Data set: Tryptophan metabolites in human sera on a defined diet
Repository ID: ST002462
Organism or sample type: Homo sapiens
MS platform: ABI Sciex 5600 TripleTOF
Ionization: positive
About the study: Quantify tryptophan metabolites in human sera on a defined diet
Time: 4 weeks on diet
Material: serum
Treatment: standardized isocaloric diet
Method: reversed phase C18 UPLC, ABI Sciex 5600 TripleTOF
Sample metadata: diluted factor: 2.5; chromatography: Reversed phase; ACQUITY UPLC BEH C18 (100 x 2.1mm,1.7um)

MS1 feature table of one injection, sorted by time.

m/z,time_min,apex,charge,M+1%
111.126,15.41,2.1e2,-,-
367.332,15.41,1.9e2,-,-
212.190,15.41,6.4e1,-,-
255.279,15.49,8.2e2,1,22
223.192,15.49,2.8e2,-,-
74.065,15.49,5.3e1,-,-
300.179,15.53,2.3e2,-,-
368.226,15.53,2.1e2,-,-
355.149,15.53,1.9e2,-,-
373.314,15.53,1.6e2,-,-
196.199,15.53,1.5e2,-,-
283.205,15.53,1.5e2,-,-
195.140,15.53,1.2e2,-,-
385.338,15.56,5.8e2,-,-
335.163,15.56,3.5e2,-,-
80.055,15.56,3.3e2,-,-
422.812,15.56,1.6e2,-,-
221.176,15.56,1.2e2,-,-
403.824,15.56,9.4e1,-,-
371.268,15.56,9.0e1,-,-
405.376,15.56,9.0e1,-,-
393.881,15.56,5.9e1,-,-
68.016,15.60,7.9e2,-,-
228.223,15.60,4.2e2,-,-
327.264,15.60,3.0e2,1,21
495.446,15.60,2.5e2,-,-
463.394,15.60,2.4e2,-,-
447.436,15.60,1.9e2,-,-
479.387,15.60,1.8e2,-,-
431.434,15.60,1.6e2,-,-
354.230,15.60,1.3e2,-,-
205.215,15.60,1.3e2,-,-
497.400,15.60,1.1e2,-,-
437.378,15.60,1.0e2,-,-
282.311,15.60,1.0e2,-,-
293.241,15.60,9.5e1,-,-
433.350,15.60,9.4e1,-,-
211.190,15.60,7.8e1,-,-
467.353,15.64,9.0e2,-,-
380.254,15.64,6.7e2,1,37
339.222,15.64,6.0e2,1,24
195.194,15.64,5.6e2,-,-
181.177,15.64,5.5e2,-,-
409.343,15.64,5.2e2,-,-
143.120,15.64,4.5e2,-,-
241.242,15.64,4.3e2,-,-
153.142,15.64,4.2e2,-,-
366.303,15.64,4.2e2,-,-
163.164,15.64,4.1e2,-,-
279.262,15.64,4.1e2,-,-
209.212,15.64,4.1e2,-,-
139.125,15.64,3.5e2,-,-
177.182,15.64,3.4e2,-,-
149.146,15.64,3.2e2,-,-
419.364,15.64,2.8e2,1,41
321.246,15.64,2.8e2,-,-
113.142,15.64,2.4e2,-,-
141.177,15.64,2.3e2,-,-
135.129,15.64,2.2e2,-,-
150.142,15.64,2.1e2,-,-
109.110,15.64,2.0e2,-,-
115.085,15.64,1.9e2,-,-
264.447,15.64,1.8e2,-,-
137.145,15.64,1.7e2,-,-
81.076,15.64,1.6e2,-,-
85.107,15.64,1.5e2,-,-
91.061,15.64,1.4e2,-,-
99.125,15.64,1.4e2,-,-
169.211,15.64,1.4e2,-,-
97.072,15.64,1.2e2,-,-
346.300,15.64,1.2e2,-,-
107.095,15.64,6.8e1,-,-
125.144,15.64,6.6e1,-,-
99.088,15.64,6.6e1,-,-
495.187,15.68,8.9e2,-,-
423.320,15.68,7.1e2,1,30
157.138,15.68,6.7e2,-,-
429.423,15.68,5.6e2,-,-
305.280,15.68,5.2e2,1,31
441.346,15.68,4.9e2,-,-
331.302,15.68,4.5e2,-,-
451.424,15.68,4.0e2,-,-
214.207,15.68,3.9e2,-,-
167.159,15.68,3.8e2,-,-
199.226,15.68,3.1e2,-,-
129.103,15.68,3.0e2,-,-
191.199,15.68,2.9e2,-,-
430.427,15.68,2.7e2,-,-
223.229,15.68,2.5e2,-,-
125.107,15.68,2.3e2,-,-
395.262,15.68,2.3e2,-,-
407.390,15.68,2.3e2,-,-
155.194,15.68,2.1e2,-,-
127.160,15.68,2.0e2,-,-
256.256,15.68,2.0e2,-,-
405.380,15.68,1.9e2,-,-
121.111,15.68,1.7e2,-,-
395.412,15.68,1.6e2,-,-
282.401,15.68,1.6e2,-,-
313.181,15.68,1.6e2,-,-
123.127,15.68,1.3e2,-,-
436.396,15.68,1.3e2,-,-
336.219,15.68,1.3e2,-,-
257.202,15.68,1.2e2,-,-
185.209,15.68,1.2e2,-,-
167.050,15.68,1.1e2,-,-
390.319,15.68,1.1e2,-,-
365.344,15.68,1.0e2,-,-
97.109,15.68,8.6e1,-,-
219.235,15.68,8.5e1,-,-
197.173,15.68,8.3e1,-,-
200.190,15.72,2.8e2,-,-
291.302,15.72,2.6e2,-,-
367.376,15.72,2.6e2,-,-
151.162,15.72,1.7e2,-,-
165.180,15.72,1.5e2,-,-
61.044,15.72,1.3e2,-,-
241.277,15.72,8.5e1,-,-
275.193,15.72,7.2e1,-,-
179.124,15.72,4.5e1,-,-
264.269,15.76,6.1e2,-,-
433.418,15.76,3.8e2,1,47
449.414,15.76,2.6e2,-,-
184.188,15.76,2.1e2,-,-
415.406,15.76,1.7e2,-,-
351.344,15.76,1.4e2,-,-
393.380,15.76,1.3e2,-,-
353.339,15.76,1.1e2,-,-
464.397,15.76,9.7e1,-,-
490.377,15.76,9.1e1,-,-
235.194,15.76,7.8e1,-,-
471.185,15.79,7.9e2,-,-
67.033,15.79,6.0e2,-,-
493.173,15.79,2.6e2,-,-
179.197,15.79,9.6e1,-,-
298.311,15.79,9.4e1,-,-
51.013,15.79,6.9e1,-,-
311.292,15.83,3.9e2,-,-
357.339,15.83,2.9e2,2,40
389.387,15.83,1.9e2,-,-
350.335,15.83,1.8e2,-,-
351.289,15.83,1.7e2,-,-
84.003,15.83,1.2e2,-,-
425.414,15.83,1.1e2,-,-
385.338,15.87,4.4e2,-,-
297.275,15.87,4.2e2,-,-
342.317,15.87,3.6e2,-,-
423.309,15.87,3.1e2,-,-
297.310,15.87,2.4e2,-,-
468.355,15.87,2.2e2,-,-
337.272,15.87,2.2e2,-,-
98.969,15.87,2.2e2,-,-
410.347,15.87,1.6e2,-,-
344.330,15.87,1.3e2,-,-
301.175,15.87,1.1e2,-,-
421.382,15.87,9.8e1,-,-
92.044,15.87,7.3e1,-,-
123.092,15.87,6.7e1,-,-
285.310,15.91,7.1e2,1,21
487.398,15.91,6.7e2,-,-
481.370,15.91,5.0e2,-,-
489.382,15.91,3.6e2,-,-
415.322,15.91,3.4e2,-,-
406.387,15.91,2.6e2,-,-
267.297,15.91,2.2e2,-,-
417.342,15.91,1.9e2,-,-
467.430,15.91,1.8e2,-,-
382.267,15.91,1.8e2,-,-
431.326,15.91,1.6e2,-,-
445.379,15.91,1.6e2,-,-
490.416,15.91,1.4e2,-,-
442.354,15.91,1.1e2,-,-
398.885,15.91,1.1e2,-,-
273.198,15.91,9.6e1,-,-
295.185,15.91,8.5e1,-,-
362.339,15.91,7.8e1,-,-
396.380,15.91,7.0e1,-,-
366.304,15.95,5.0e2,-,-
156.153,15.95,2.2e2,-,-
235.231,15.95,1.7e2,-,-
185.134,15.95,1.3e2,-,-
130.061,15.95,1.2e2,-,-
220.135,15.95,1.2e2,-,-
234.116,15.95,8.1e1,-,-
90.514,15.95,8.1e1,-,-
220.202,15.95,7.6e1,-,-
323.263,15.95,6.3e1,-,-
102.100,15.95,6.1e1,-,-
84.051,15.95,5.6e1,-,-
55.045,16.02,4.0e2,-,-
435.323,16.02,2.8e2,-,-
159.625,16.02,1.7e2,-,-
123.109,16.02,1.6e2,-,-
342.819,16.02,1.1e2,-,-
373.319,16.02,1.0e2,-,-
196.190,16.02,1.0e2,-,-
100.965,16.02,9.8e1,-,-
364.258,16.02,8.8e1,-,-
151.162,16.02,8.0e1,-,-
293.243,16.02,7.6e1,-,-
57.056,16.02,5.1e1,-,-
360.328,16.06,8.5e2,-,-
341.344,16.06,6.4e2,1,19
359.357,16.06,3.5e2,-,-
485.372,16.06,1.9e2,-,-
387.297,16.06,1.8e2,-,-
429.378,16.06,1.6e2,-,-
224.224,16.06,1.1e2,-,-
343.828,16.10,6.6e2,-,-
397.882,16.10,6.2e2,2,39
293.317,16.10,2.9e2,-,-
467.359,16.10,1.7e2,-,-
364.334,16.10,1.7e2,-,-
425.329,16.10,1.6e2,-,-
199.116,16.10,9.9e1,-,-
275.303,16.10,8.9e1,-,-
164.159,16.10,8.2e1,-,-
448.399,16.10,8.2e1,-,-
103.964,16.10,7.4e1,-,-
313.310,16.10,6.2e1,-,-
253.208,16.10,5.4e1,-,-
478.387,16.14,3.0e2,-,-
471.399,16.14,2.7e2,-,-
405.419,16.14,1.8e2,-,-
279.265,16.14,1.7e2,-,-
371.205,16.14,1.6e2,-,-
479.427,16.14,1.2e2,-,-
242.237,16.18,4.8e2,-,-
108.090,16.18,3.8e2,-,-
406.888,16.18,1.6e2,-,-
332.330,16.18,1.5e2,-,-
429.310,16.18,1.5e2,-,-
417.351,16.18,1.3e2,-,-
398.808,16.18,1.2e2,-,-
371.143,16.18,1.0e2,-,-
475.359,16.18,9.5e1,-,-
189.183,16.18,8.2e1,-,-
207.196,16.18,8.1e1,-,-
379.327,16.22,8.1e2,-,-
255.224,16.22,6.6e2,-,-
453.377,16.22,3.2e2,-,-
354.294,16.22,3.0e2,-,-
433.419,16.22,1.2e2,-,-
339.220,16.22,1.2e2,-,-
383.339,16.22,1.0e2,-,-
477.447,16.22,8.7e1,-,-
238.242,16.22,7.4e1,-,-
305.281,16.22,7.2e1,-,-
361.319,16.22,7.2e1,-,-
374.347,16.25,8.2e2,-,-
211.191,16.25,6.9e2,-,-
191.163,16.25,4.6e2,-,-
198.206,16.25,4.6e2,-,-
403.401,16.25,4.4e2,-,-
193.178,16.25,3.4e2,-,-
175.165,16.25,2.1e2,-,-
363.331,16.25,1.3e2,-,-
371.307,16.25,1.0e2,-,-
429.368,16.25,9.7e1,-,-
94.072,16.25,8.6e1,-,-
355.828,16.25,7.6e1,-,-
213.135,16.25,6.6e1,-,-
393.253,16.25,6.1e1,-,-
115.104,16.25,5.5e1,-,-
441.350,16.29,3.4e2,-,-
431.402,16.29,2.0e2,-,-
423.822,16.29,1.3e2,-,-
337.204,16.29,1.3e2,-,-
313.178,16.29,1.2e2,-,-
257.201,16.29,1.1e2,-,-
270.309,16.29,9.2e1,-,-
435.397,16.29,8.6e1,-,-
262.282,16.29,7.6e1,-,-
378.823,16.29,6.3e1,-,-
257.274,16.29,5.7e1,-,-
214.203,16.33,5.2e2,-,-
364.300,16.33,2.4e2,2,50
195.121,16.33,2.2e2,-,-
431.331,16.33,2.0e2,-,-
250.280,16.33,1.8e2,-,-
393.377,16.33,1.7e2,2,45
69.049,16.33,1.5e2,-,-
493.448,16.33,1.3e2,-,-
436.391,16.33,1.3e2,-,-
126.972,16.33,1.3e2,-,-
416.831,16.33,1.2e2,-,-
199.189,16.33,1.1e2,-,-
161.148,16.33,1.1e2,-,-
433.378,16.33,1.0e2,-,-
136.074,16.33,1.0e2,-,-
398.881,16.33,9.8e1,-,-
143.972,16.33,9.4e1,-,-
69.999,16.33,7.3e1,-,-
157.138,16.33,5.4e1,-,-
299.291,16.37,3.9e2,-,-
239.262,16.37,2.7e2,-,-
247.268,16.37,2.7e2,-,-
466.416,16.37,1.8e2,-,-
437.412,16.37,1.5e2,-,-
463.389,16.37,1.4e2,-,-
479.395,16.37,1.3e2,-,-
313.274,16.37,1.3e2,-,-
491.422,16.37,1.2e2,-,-
298.343,16.37,1.1e2,-,-
401.383,16.37,1.1e2,-,-
327.113,16.37,1.0e2,-,-
284.326,16.37,8.5e1,-,-
227.226,16.37,8.0e1,-,-
213.205,16.37,7.1e1,-,-
368.350,16.37,6.5e1,-,-
435.445,16.41,6.4e2,1,35
377.311,16.41,5.8e2,-,-
409.315,16.41,1.8e2,-,-
395.415,16.41,1.6e2,-,-
489.544,16.41,1.5e2,-,-
373.287,16.41,1.0e2,-,-
345.322,16.41,9.7e1,-,-
188.073,16.41,8.4e1,-,-
275.193,16.41,7.7e1,-,-
394.310,16.41,7.3e1,-,-
343.211,16.41,6.8e1,-,-
111.090,16.41,5.2e1,-,-
499.385,16.45,5.8e2,-,-
475.441,16.45,2.9e2,-,-
488.541,16.45,2.4e2,-,-
242.310,16.45,7.1e1,-,-
378.305,16.48,8.9e2,-,-
165.143,16.48,8.9e2,-,-
340.323,16.48,7.5e2,-,-
170.170,16.48,6.6e2,-,-
403.400,16.48,6.5e2,-,-
147.130,16.48,5.0e2,-,-
153.142,16.48,4.0e2,-,-
121.112,16.48,3.1e2,-,-
396.298,16.48,2.4e2,-,-
95.093,16.48,2.4e2,-,-
81.076,16.48,2.2e2,-,-
239.173,16.48,2.2e2,-,-
107.094,16.48,1.1e2,-,-
118.096,16.48,1.1e2,-,-
97.072,16.48,1.0e2,-,-
207.195,16.48,9.9e1,-,-
125.105,16.48,9.8e1,-,-
353.338,16.48,8.2e1,-,-
321.243,16.48,5.1e1,-,-
251.283,16.48,5.1e1,-,-
435.322,16.52,5.6e2,-,-
242.237,16.52,5.1e2,-,-
425.335,16.52,2.4e2,-,-
430.424,16.52,1.4e2,-,-
417.421,16.52,1.3e2,-,-
225.210,16.52,1.1e2,-,-
253.243,16.52,9.9e1,-,-
385.375,16.56,3.0e2,-,-
55.012,16.56,1.9e2,-,-
405.419,16.56,1.6e2,-,-
185.095,16.56,1.3e2,-,-
90.514,16.56,9.6e1,-,-
250.204,16.60,8.1e2,-,-
211.192,16.60,5.4e2,-,-
491.427,16.60,4.8e2,1,22
198.205,16.60,4.2e2,-,-
209.176,16.60,4.0e2,-,-
186.077,16.60,3.0e2,-,-
163.164,16.60,2.3e2,-,-
243.237,16.60,2.1e2,-,-
264.298,16.60,2.0e2,-,-
447.393,16.60,1.9e2,-,-
223.193,16.60,1.8e2,-,-
181.177,16.60,1.8e2,-,-
123.127,16.60,1.8e2,-,-
377.368,16.60,1.5e2,-,-
195.141,16.60,1.3e2,-,-
401.391,16.60,1.3e2,-,-
234.117,16.60,9.7e1,-,-
261.250,16.64,6.6e2,-,-
52.021,16.64,3.4e2,-,-
55.045,16.64,3.2e2,-,-
323.231,16.64,2.3e2,-,-
311.291,16.64,1.6e2,-,-
179.160,16.64,1.3e2,-,-
188.667,16.64,1.2e2,-,-
372.363,16.64,1.2e2,-,-
195.157,16.64,1.1e2,-,-
169.138,16.64,1.1e2,-,-
308.282,16.64,1.1e2,-,-
164.160,16.64,9.1e1,-,-
84.966,16.64,7.4e1,-,-
220.205,16.64,7.4e1,-,-
387.798,16.64,7.0e1,-,-
349.300,16.64,6.8e1,-,-
321.351,16.68,7.4e2,1,26
469.443,16.68,5.8e2,1,39
449.414,16.68,5.0e2,-,-
427.294,16.68,4.8e2,-,-
399.354,16.68,4.3e2,-,-
257.203,16.68,3.6e2,-,-
352.360,16.68,3.3e2,-,-
467.428,16.68,2.9e2,-,-
236.263,16.68,2.8e2,-,-
